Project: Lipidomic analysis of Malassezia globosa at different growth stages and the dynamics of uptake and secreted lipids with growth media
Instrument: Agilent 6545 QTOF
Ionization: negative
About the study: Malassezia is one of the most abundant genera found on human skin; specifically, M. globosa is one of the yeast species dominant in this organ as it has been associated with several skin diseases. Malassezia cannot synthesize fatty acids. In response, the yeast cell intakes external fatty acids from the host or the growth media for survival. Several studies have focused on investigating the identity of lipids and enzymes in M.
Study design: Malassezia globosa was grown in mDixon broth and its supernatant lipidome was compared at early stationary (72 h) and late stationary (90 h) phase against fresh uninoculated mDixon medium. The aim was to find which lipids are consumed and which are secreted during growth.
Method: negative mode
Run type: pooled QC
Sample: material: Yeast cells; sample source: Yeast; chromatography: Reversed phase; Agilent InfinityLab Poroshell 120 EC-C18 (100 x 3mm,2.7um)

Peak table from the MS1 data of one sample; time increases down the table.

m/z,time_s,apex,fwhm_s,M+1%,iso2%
134.866,1311,1.3e3,2,-,-
174.007,1311,1.4e3,3,-,-
133.009,1312,1.6e3,3,-,-
326.189,1313,1.3e3,11,-,-
825.630,1313,1.2e3,17,-,-
335.013,1313,1.1e3,10,-,-
843.747,1314,1.1e3,5,-,-
149.007,1314,1.1e3,2,-,-
103.002,1314,3.2e3,12,-,-
415.308,1314,1.5e3,2,-,-
514.326,1315,2.9e3,31,-,-
429.304,1315,1.3e3,25,-,-
139.007,1316,1.4e3,4,-,-
516.324,1317,2.0e3,25,-,-
530.320,1317,1.4e3,12,-,-
275.169,1317,1.1e3,2,-,-
190.019,1318,1.3e3,4,-,-
207.011,1318,1.0e3,3,-,-
517.321,1319,1.5e3,39,39,-
102.005,1322,1.3e3,1,-,-
104.021,1322,1.0e3,11,-,-
232.013,1323,2.0e3,9,-,-
274.060,1323,1.3e3,7,-,-
219.028,1323,1.1e3,2,-,-
471.335,1323,1.1e3,4,-,-
1845.143,1323,1.1e3,7,-,-
527.450,1323,2.1e3,6,51,-
453.290,1323,1.7e3,9,-,-
114.005,1323,1.4e3,6,-,-
783.565,1323,1.3e3,19,-,-
218.053,1324,2.6e3,7,-,-
763.601,1324,1.9e3,5,50,-
1783.180,1324,1.7e3,6,96,84
509.317,1324,1.6e3,6,35,41
1502.158,1324,1.3e3,6,66,57
1279.102,1324,1.1e3,7,98,-
1621.085,1324,1.1e3,4,47,-
187.004,1324,2.7e3,12,-,-
115.002,1324,1.8e3,6,-,-
500.366,1324,1.4e3,5,-,-
